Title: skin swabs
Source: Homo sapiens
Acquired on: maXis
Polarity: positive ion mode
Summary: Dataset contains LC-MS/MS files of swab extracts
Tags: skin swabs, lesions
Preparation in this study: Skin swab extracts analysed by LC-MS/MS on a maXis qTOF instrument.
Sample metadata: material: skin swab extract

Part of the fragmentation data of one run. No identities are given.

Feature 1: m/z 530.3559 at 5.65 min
(101.061,51)
(117.094,87)
(142.907,36)
(177.123,61)
(185.050,63)
(205.132,41)
(209.153,42)
(219.164,52)
(226.104,39)
(228.125,76)
(235.158,38)
(239.150,41)
(241.981,59)
(243.206,36)
(254.256,53)
(300.101,38)
(325.279,44)
(370.244,42)
(513.394,52)
(527.887,36)
(528.364,55)
(528.400,100)

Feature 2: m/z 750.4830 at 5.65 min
(101.061,53)
(177.093,42)
(193.048,40)
(309.197,52)
(337.107,72)
(369.151,43)
(389.023,38)
(392.688,41)
(393.216,38)
(414.249,40)
(428.339,44)
(480.318,58)
(500.777,55)
(562.655,48)
(597.738,38)
(641.020,40)
(730.521,61)
(731.454,51)
(731.516,57)
(736.950,40)
(742.910,48)
(748.546,100)

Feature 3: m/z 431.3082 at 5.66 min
(127.109,28)
(147.115,64)
(201.165,38)
(207.146,33)
(211.147,44)
(222.146,36)
(227.038,26)
(228.123,53)
(237.068,41)
(240.231,100)
(244.229,23)
(249.179,26)
(250.258,30)
(263.121,26)
(285.217,39)
(296.256,24)
(315.210,27)
(329.208,36)
(412.294,23)
(413.305,39)
(414.316,46)
(427.177,29)

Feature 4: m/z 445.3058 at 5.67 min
(113.070,12)
(143.112,19)
(165.093,15)
(175.136,18)
(189.093,12)
(195.142,20)
(201.063,16)
(201.161,28)
(224.173,13)
(248.172,13)
(271.233,18)
(347.199,12)
(363.277,13)
(373.726,24)
(397.313,17)
(405.091,14)
(409.229,11)
(410.351,12)
(426.206,14)
(427.279,24)
(443.297,12)
(445.312,100)

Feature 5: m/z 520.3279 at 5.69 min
(103.074,11)
(104.109,23)
(172.087,9)
(177.106,8)
(184.074,100)
(185.074,11)
(187.079,10)
(213.061,11)
(222.135,10)
(229.183,8)
(269.187,12)
(270.184,9)
(270.211,12)
(315.196,34)
(316.201,11)
(317.212,10)
(360.758,11)
(383.237,9)
(441.296,11)
(447.308,11)
(459.299,9)
(502.323,18)

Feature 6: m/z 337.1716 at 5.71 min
(109.101,52)
(159.123,57)
(179.108,61)
(187.146,52)
(231.137,51)
(241.194,66)
(245.222,100)
(257.184,49)
(271.210,64)
(273.213,80)
(274.220,59)
(281.193,48)
(289.214,76)
(289.833,46)
(297.164,54)
(317.209,80)
(318.211,68)
(319.218,47)
(320.258,51)
(331.217,68)
(335.177,43)
(335.223,72)

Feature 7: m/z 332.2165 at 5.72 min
(157.066,5)
(159.107,3)
(163.071,4)
(176.110,4)
(187.113,16)
(205.989,5)
(213.123,7)
(224.001,4)
(237.140,4)
(264.107,3)
(269.188,7)
(285.187,5)
(288.207,3)
(289.233,5)
(305.208,5)
(315.101,5)
(315.195,100)
(316.201,19)
(317.212,6)
(330.203,3)

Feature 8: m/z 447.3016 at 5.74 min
(130.098,25)
(177.127,21)
(191.101,20)
(193.054,22)
(193.145,20)
(212.239,21)
(239.151,19)
(247.167,29)
(261.107,20)
(319.128,19)
(340.168,17)
(359.188,17)
(383.304,17)
(387.187,23)
(406.349,35)
(411.285,22)
(412.288,40)
(424.180,17)
(429.296,100)
(430.287,17)
(430.344,19)
(447.308,89)

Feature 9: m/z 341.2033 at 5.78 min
(87.046,11)
(149.103,6)
(159.088,11)
(163.094,5)
(184.867,17)
(209.118,13)
(226.071,11)
(303.169,13)
(324.112,7)
(330.143,12)
(339.191,100)
(339.278,6)

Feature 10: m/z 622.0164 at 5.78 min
(133.087,4)
(147.105,7)
(159.133,5)
(177.115,6)
(187.133,6)
(201.110,4)
(248.911,4)
(274.220,4)
(299.197,4)
(331.953,6)
(333.236,4)
(344.166,5)
(441.174,5)
(456.142,4)
(477.995,6)
(540.118,4)
(575.297,6)
(578.308,4)
(619.391,5)
(620.220,5)
(620.394,17)
(622.025,100)

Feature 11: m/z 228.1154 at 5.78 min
(174.066,97)
(186.958,100)
(201.131,69)

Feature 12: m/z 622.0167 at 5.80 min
(115.077,45)
(133.121,45)
(137.095,52)
(140.069,55)
(158.092,46)
(159.098,51)
(191.132,50)
(257.223,47)
(273.133,66)
(288.936,56)
(301.218,44)
(331.950,86)
(353.963,46)
(392.957,49)
(431.812,53)
(539.241,49)
(540.001,88)
(588.398,45)
(603.189,58)
(619.399,100)
(620.347,44)
(620.396,47)

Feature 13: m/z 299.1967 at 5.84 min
(107.085,27)
(124.052,30)
(135.123,26)
(143.087,26)
(145.097,27)
(160.126,24)
(175.114,25)
(177.087,38)
(185.130,31)
(187.152,27)
(205.115,24)
(207.118,28)
(223.144,27)
(237.118,34)
(239.134,29)
(254.163,26)
(255.215,76)
(255.258,29)
(262.064,24)
(281.198,30)
(283.211,31)
(299.196,100)

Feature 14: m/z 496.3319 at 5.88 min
(104.108,27)
(109.105,7)
(178.107,11)
(184.073,66)
(190.967,8)
(199.165,8)
(221.030,9)
(227.129,10)
(261.195,10)
(273.238,10)
(333.224,8)
(355.156,8)
(394.134,10)
(395.126,9)
(408.173,8)
(423.143,9)
(457.207,8)
(478.329,9)
(479.344,7)
(481.363,10)
(482.382,9)
(496.338,100)

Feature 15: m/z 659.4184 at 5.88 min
(179.107,3)
(303.231,5)
(323.200,24)
(324.204,7)
(339.202,4)
(341.207,100)
(342.214,20)
(343.230,6)
(382.233,8)
(383.239,3)
(659.425,4)

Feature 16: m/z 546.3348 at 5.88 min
(89.060,4)
(103.074,4)
(104.112,3)
(131.106,3)
(132.096,5)
(133.088,4)
(185.130,4)
(187.138,4)
(226.104,4)
(228.120,100)
(229.123,13)
(255.144,3)
(324.194,4)
(341.211,15)
(342.213,7)
(472.360,5)
(502.321,5)
(502.369,4)
(503.314,3)
(503.341,4)
(530.330,4)
(544.344,5)

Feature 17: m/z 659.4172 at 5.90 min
(133.088,5)
(175.099,3)
(301.213,4)
(303.229,7)
(323.197,31)
(324.202,7)
(325.200,3)
(339.189,10)
(340.211,3)
(341.210,100)
(342.209,21)
(343.224,9)
(344.239,3)
(364.219,7)
(382.239,12)
(560.407,4)
(640.460,5)
(659.422,7)

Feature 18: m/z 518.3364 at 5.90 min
(103.081,29)
(133.084,25)
(147.077,23)
(147.112,31)
(177.113,36)
(199.091,26)
(262.127,24)
(305.193,26)
(331.229,28)
(341.220,23)
(349.177,40)
(409.301,44)
(437.236,36)
(437.305,38)
(438.328,23)
(479.317,39)
(498.367,27)
(501.257,24)
(501.320,100)
(503.322,39)
(515.359,43)
(518.342,85)

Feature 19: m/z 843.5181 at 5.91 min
(87.042,12)
(133.975,11)
(204.059,15)
(234.078,15)
(301.219,27)
(330.347,12)
(341.199,22)
(429.329,13)
(465.285,11)
(509.326,13)
(510.238,11)
(521.270,11)
(523.306,100)
(524.310,36)
(571.263,12)
(584.313,12)
(587.289,11)
(751.354,14)
(810.409,12)
(838.750,26)
(839.554,11)
(840.558,12)

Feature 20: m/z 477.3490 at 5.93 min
(133.089,47)
(143.107,100)
(161.131,36)
(177.108,46)
(204.082,49)
(217.163,34)
(221.158,35)
(237.933,39)
(273.243,44)
(309.102,42)
(342.218,38)
(387.148,34)
(395.217,44)
(395.329,57)
(415.290,36)
(436.732,34)
(444.253,63)
(455.304,37)
(459.346,76)
(460.367,51)
(475.296,40)
(477.351,61)

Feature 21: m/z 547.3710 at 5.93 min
(133.085,12)
(134.085,4)
(175.099,3)
(184.071,3)
(228.121,100)
(229.128,9)
(341.208,6)
(382.242,5)

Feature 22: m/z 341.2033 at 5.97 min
(98.987,1)
(143.009,1)
(219.175,1)
(309.351,1)
(310.702,1)
(323.159,1)
(339.191,1)
(341.208,100)

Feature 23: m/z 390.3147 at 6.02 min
(212.236,7)
(240.232,100)
(241.236,19)
(362.326,7)

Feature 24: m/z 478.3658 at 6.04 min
(240.233,100)
(241.238,14)
(434.347,9)
(450.380,4)
(478.372,55)

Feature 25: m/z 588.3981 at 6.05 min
(80.948,3)
(101.066,3)
(117.096,4)
(175.051,3)
(177.099,3)
(177.120,4)
(193.056,4)
(199.151,3)
(218.164,3)
(259.210,4)
(264.168,3)
(272.198,3)
(273.215,3)
(289.173,5)
(319.225,6)
(320.226,7)
(323.149,4)
(384.225,4)
(523.250,3)
(568.424,4)
(586.300,4)
(588.405,100)

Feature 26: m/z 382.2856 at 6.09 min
(157.096,18)
(213.159,16)
(229.120,27)
(232.834,5)
(271.154,63)
(275.242,4)
(315.188,15)
(320.228,21)
(321.189,11)
(322.185,22)
(325.225,29)
(326.208,17)
(335.240,34)
(339.192,17)
(341.211,100)
(343.216,33)
(364.148,6)

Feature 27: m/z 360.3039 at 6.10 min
(147.119,39)
(148.991,6)
(162.136,16)
(187.151,15)
(193.053,17)
(212.238,17)
(218.112,21)
(254.251,100)
(255.310,24)
(263.056,14)
(263.161,22)
(277.000,18)
(287.203,21)
(287.223,13)
(299.247,24)
(315.185,11)
(319.178,25)
(319.231,28)
(321.238,19)
(347.711,19)
(360.309,66)

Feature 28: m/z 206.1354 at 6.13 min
(76.075,37)
(102.059,75)
(103.079,19)
(109.113,22)
(121.101,14)
(160.083,24)
(170.119,29)
(188.128,100)

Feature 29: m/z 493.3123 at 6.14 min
(103.075,12)
(159.116,10)
(169.103,16)
(175.133,17)
(187.145,11)
(215.207,12)
(240.230,9)
(259.116,9)
(327.225,10)
(341.294,9)
(364.266,11)
(369.120,9)
(384.295,9)
(414.183,10)
(429.356,8)
(441.127,11)
(453.169,10)
(456.287,9)
(490.291,10)
(491.249,9)
(491.295,14)
(493.319,100)

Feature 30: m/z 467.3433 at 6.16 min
(95.084,11)
(111.082,12)
(151.115,14)
(173.136,12)
(175.149,16)
(189.166,28)
(191.145,28)
(199.148,20)
(201.161,55)
(202.175,11)
(213.163,16)
(219.173,29)
(220.177,10)
(233.188,12)
(235.198,13)
(249.179,13)
(261.182,19)
(389.316,22)
(407.332,100)
(408.337,30)
(421.224,12)
(426.123,20)

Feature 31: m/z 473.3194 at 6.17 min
(144.080,24)
(156.106,26)
(177.129,24)
(195.111,20)
(201.163,39)
(205.158,27)
(217.089,21)
(219.187,21)
(261.186,29)
(262.197,29)
(321.256,24)
(399.291,20)
(407.327,21)
(409.308,31)
(410.309,27)
(437.348,22)
(438.312,28)
(453.346,27)
(454.334,21)
(455.314,100)
(471.321,41)
(471.351,69)

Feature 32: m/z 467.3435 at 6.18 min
(83.053,28)
(119.084,32)
(160.107,27)
(161.132,31)
(175.148,35)
(187.148,63)
(189.163,56)
(201.166,73)
(207.172,39)
(215.141,26)
(215.182,50)
(219.171,32)
(249.183,29)
(255.210,28)
(261.182,52)
(304.697,29)
(385.292,27)
(404.221,26)
(407.329,100)
(408.335,52)
(451.354,44)
(465.255,27)

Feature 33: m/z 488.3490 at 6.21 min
(107.088,81)
(134.087,53)
(177.164,56)
(179.111,72)
(193.119,64)
(199.115,77)
(205.144,55)
(230.127,59)
(247.163,55)
(262.190,56)
(359.203,81)
(381.275,93)
(406.270,64)
(410.353,68)
(423.334,94)
(427.275,51)
(438.337,61)
(453.212,64)
(453.335,78)
(471.332,100)
(472.336,52)
(486.321,66)

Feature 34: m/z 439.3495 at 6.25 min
(115.075,53)
(121.101,79)
(133.090,47)
(133.100,49)
(147.118,46)
(149.132,64)
(159.119,44)
(201.165,65)
(203.176,68)
(205.190,55)
(213.164,89)
(215.178,95)
(221.156,60)
(223.170,59)
(227.201,76)
(273.174,58)
(287.205,47)
(311.151,62)
(383.299,66)
(396.300,45)
(416.183,53)
(423.321,100)

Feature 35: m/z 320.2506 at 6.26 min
(133.104,11)
(147.114,6)
(159.119,8)
(161.099,6)
(163.148,6)
(165.125,8)
(179.104,5)
(193.120,25)
(205.123,11)
(221.154,5)
(244.102,7)
(247.173,5)
(255.210,7)
(257.225,35)
(258.232,11)
(267.200,6)
(273.224,11)
(274.230,7)
(275.240,22)
(284.232,5)
(303.232,100)
(304.232,14)

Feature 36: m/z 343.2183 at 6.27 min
(125.099,4)
(129.069,3)
(131.090,3)
(141.017,6)
(147.083,4)
(173.098,3)
(193.103,3)
(195.168,3)
(215.022,5)
(251.142,5)
(259.119,5)
(267.195,2)
(283.243,3)
(295.102,3)
(319.337,2)
(320.231,4)
(323.237,4)
(325.213,52)
(326.222,15)
(327.236,3)
(335.169,4)
(343.222,100)

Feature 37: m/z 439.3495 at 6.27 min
(107.086,6)
(109.103,27)
(110.104,9)
(119.086,5)
(121.103,10)
(147.116,11)
(163.145,5)
(175.148,6)
(181.125,5)
(189.165,7)
(191.177,7)
(201.165,7)
(203.180,29)
(215.180,5)
(217.196,7)
(233.151,5)
(283.247,5)
(303.229,5)
(329.245,7)
(383.296,9)
(437.344,5)
(439.355,100)

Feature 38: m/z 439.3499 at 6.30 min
(93.071,12)
(109.102,11)
(121.102,14)
(129.123,8)
(133.090,15)
(145.103,9)
(149.130,11)
(165.091,12)
(174.074,8)
(191.180,13)
(195.138,13)
(203.178,11)
(221.155,16)
(227.200,15)
(235.168,11)
(241.193,9)
(357.273,14)
(358.292,9)
(371.252,9)
(383.291,14)
(420.291,10)
(439.356,100)

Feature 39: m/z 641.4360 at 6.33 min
(89.062,5)
(133.088,7)
(177.115,6)
(227.201,100)
(228.206,16)
(265.161,3)
(359.293,4)
(639.334,3)
(639.409,68)
(639.882,5)

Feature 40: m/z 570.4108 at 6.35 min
(133.086,5)
(177.111,3)
(227.201,100)
(228.205,16)
(553.393,17)
(554.400,7)

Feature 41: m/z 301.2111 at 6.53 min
(109.101,12)
(117.073,8)
(131.085,15)
(133.103,57)
(134.105,8)
(143.088,7)
(147.117,13)
(159.117,100)
(160.122,8)
(173.133,100)
(174.136,24)
(179.107,6)
(185.133,18)
(193.122,10)
(199.148,6)
(213.165,14)
(241.158,9)
(255.212,90)
(256.215,16)
(257.226,10)
(265.194,13)
(283.206,12)

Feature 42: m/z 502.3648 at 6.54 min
(121.066,7)
(133.089,14)
(163.117,3)
(165.091,9)
(177.113,6)
(209.118,6)
(247.206,14)
(261.224,3)
(291.232,15)
(359.208,23)
(360.210,8)
(441.326,5)
(485.349,100)
(486.349,35)
(487.355,6)
(502.372,84)

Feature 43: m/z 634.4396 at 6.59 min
(87.040,4)
(101.096,4)
(121.064,4)
(133.086,7)
(147.099,6)
(165.090,6)
(166.095,4)
(177.110,5)
(219.067,6)
(221.131,4)
(247.200,14)
(255.168,4)
(291.225,11)
(375.725,6)
(423.298,5)
(427.246,4)
(438.211,4)
(581.341,4)
(617.429,18)
(618.449,7)
(619.444,4)
(634.447,100)

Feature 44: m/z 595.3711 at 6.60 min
(199.091,41)
(217.200,63)
(228.120,45)
(239.144,47)
(254.249,86)
(271.145,43)
(279.185,51)
(350.701,42)
(351.147,43)
(382.321,41)
(424.221,45)
(435.263,39)
(447.258,38)
(469.347,38)
(528.305,40)
(533.278,52)
(537.336,45)
(576.422,39)
(579.421,37)
(590.704,40)
(592.414,58)
(593.352,100)

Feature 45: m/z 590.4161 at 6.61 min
(89.049,8)
(100.113,8)
(121.068,9)
(129.055,10)
(133.088,18)
(143.107,6)
(161.100,7)
(187.154,9)
(222.137,7)
(250.170,8)
(291.232,13)
(314.197,7)
(341.174,6)
(508.266,8)
(537.340,6)
(538.488,7)
(551.290,8)
(573.404,10)
(574.408,12)
(586.853,8)
(588.037,7)
(590.424,100)

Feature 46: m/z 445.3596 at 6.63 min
(109.101,20)
(116.025,15)
(127.112,14)
(145.066,13)
(149.131,21)
(153.082,12)
(166.095,12)
(167.104,13)
(177.137,13)
(191.179,22)
(192.182,14)
(195.142,13)
(204.182,13)
(210.151,12)
(259.242,20)
(270.228,13)
(318.250,13)
(385.308,13)
(411.346,15)
(427.356,44)
(428.358,35)
(443.331,100)

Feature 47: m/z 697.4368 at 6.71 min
(101.062,26)
(141.048,23)
(191.128,24)
(228.116,100)
(229.218,30)
(243.112,48)
(261.216,33)
(273.133,26)
(316.190,23)
(371.244,24)
(419.226,39)
(451.271,23)
(459.394,23)
(461.265,30)
(463.262,37)
(485.948,30)
(497.327,32)
(509.987,26)
(561.845,29)
(597.323,58)
(598.332,39)
(658.353,32)

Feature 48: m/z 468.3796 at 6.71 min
(89.049,5)
(103.076,5)
(127.147,5)
(133.083,9)
(177.110,8)
(178.114,6)
(187.149,7)
(221.142,4)
(223.170,5)
(283.152,5)
(283.177,6)
(347.276,4)
(364.217,12)
(389.118,4)
(393.315,8)
(411.328,7)
(444.180,4)
(451.363,16)
(453.333,6)
(466.390,5)
(466.533,100)
(468.380,9)

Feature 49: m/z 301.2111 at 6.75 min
(93.070,50)
(95.085,66)
(133.101,46)
(171.120,48)
(174.132,53)
(197.130,53)
(200.153,49)
(210.138,58)
(214.169,63)
(225.171,63)
(227.071,65)
(231.134,62)
(245.228,83)
(246.212,48)
(251.893,46)
(255.215,79)
(265.196,53)
(281.255,57)
(283.259,50)
(285.225,67)
(287.196,68)
(299.256,100)

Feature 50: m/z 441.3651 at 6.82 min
(109.103,84)
(124.120,56)
(133.112,58)
(149.129,55)
(163.143,59)
(173.130,52)
(177.169,64)
(200.150,51)
(203.178,100)
(205.159,92)
(206.163,59)
(217.207,58)
(219.181,62)
(274.111,60)
(285.134,58)
(289.206,85)
(295.224,52)
(340.212,62)
(421.302,58)
(422.319,67)
(423.367,88)
(424.371,91)

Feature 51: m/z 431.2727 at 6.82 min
(89.062,31)
(125.101,25)
(133.082,23)
(177.109,25)
(187.154,33)
(210.121,33)
(254.137,24)
(255.071,27)
(280.171,24)
(321.286,28)
(329.189,100)
(329.683,36)
(330.187,23)
(338.214,29)
(357.158,22)
(368.129,38)
(372.146,22)
(382.729,25)
(391.215,32)
(393.133,24)
(397.314,22)
(412.795,30)

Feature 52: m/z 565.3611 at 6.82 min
(103.072,32)
(133.085,26)
(173.132,25)
(193.130,30)
(199.161,40)
(206.145,32)
(223.152,30)
(226.214,26)
(229.218,69)
(259.115,32)
(287.262,65)
(303.144,43)
(383.251,28)
(417.276,32)
(465.249,42)
(477.315,27)
(519.312,29)
(562.367,86)
(562.869,70)
(563.359,100)
(563.399,29)
(563.703,30)

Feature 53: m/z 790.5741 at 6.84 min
(87.046,33)
(131.074,23)
(133.084,100)
(134.094,22)
(177.164,28)
(184.068,23)
(221.143,27)
(223.152,27)
(265.167,22)
(292.829,22)
(307.209,24)
(320.026,22)
(459.306,28)
(485.151,24)
(591.351,22)
(621.354,22)
(698.870,26)
(701.397,24)
(759.399,22)
(787.508,25)
(787.981,21)
(788.481,28)

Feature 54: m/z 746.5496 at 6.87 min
(133.087,100)
(173.157,24)
(177.109,45)
(185.173,20)
(227.207,26)
(229.120,29)
(231.197,34)
(233.098,26)
(265.170,40)
(301.171,23)
(347.213,23)
(408.293,25)
(503.309,22)
(544.345,25)
(547.332,48)
(693.618,22)
(707.522,24)
(709.433,27)
(744.390,36)
(744.429,46)
(744.555,29)
(744.771,23)

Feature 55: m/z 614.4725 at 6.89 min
(89.059,15)
(133.088,83)
(147.101,6)
(161.123,5)
(175.104,5)
(177.112,24)
(177.192,5)
(221.140,6)
(227.198,6)
(228.200,4)
(265.163,5)
(327.211,4)
(371.221,5)
(415.255,100)
(416.259,26)
(429.235,7)
(583.320,5)
(597.468,13)
(598.456,9)
(611.428,4)
(611.947,6)
(612.429,7)

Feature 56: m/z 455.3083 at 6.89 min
(147.084,11)
(149.134,8)
(169.104,8)
(173.096,9)
(175.149,8)
(187.149,15)
(189.161,9)
(191.129,18)
(191.184,21)
(201.187,11)
(213.166,10)
(245.204,9)
(265.189,14)
(395.265,11)
(409.264,11)
(409.319,21)
(421.354,12)
(437.339,16)
(439.368,13)
(452.350,10)
(452.793,10)
(455.315,100)

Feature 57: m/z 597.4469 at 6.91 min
(103.075,4)
(119.048,4)
(130.054,4)
(133.089,51)
(141.117,5)
(164.923,5)
(168.126,4)
(177.110,11)
(191.127,6)
(265.166,11)
(300.148,5)
(328.199,4)
(328.230,6)
(371.230,17)
(411.167,4)
(415.200,9)
(415.256,100)
(416.257,22)
(562.274,4)
(587.429,6)
(594.404,10)
(595.392,5)

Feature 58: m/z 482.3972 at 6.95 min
(89.060,12)
(133.087,24)
(177.113,7)
(239.156,4)
(283.174,100)
(284.179,13)
(285.178,3)
(465.381,19)

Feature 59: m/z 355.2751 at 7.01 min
(113.079,45)
(130.068,17)
(139.113,23)
(161.134,16)
(168.121,19)
(197.129,37)
(228.122,33)
(229.923,7)
(263.177,15)
(268.753,7)
(279.182,20)
(283.199,18)
(313.292,97)
(318.021,20)
(331.300,100)
(336.283,20)
(337.246,23)
(339.340,26)

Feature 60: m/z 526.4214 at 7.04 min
(89.064,4)
(127.148,5)
(133.087,22)
(136.076,6)
(165.088,5)
(171.164,5)
(177.110,9)
(193.134,5)
(225.002,5)
(246.230,5)
(260.157,5)
(270.314,6)
(271.262,5)
(293.198,5)
(299.358,7)
(333.242,5)
(417.235,7)
(417.736,5)
(509.395,6)
(523.539,11)
(523.602,100)
(524.603,25)
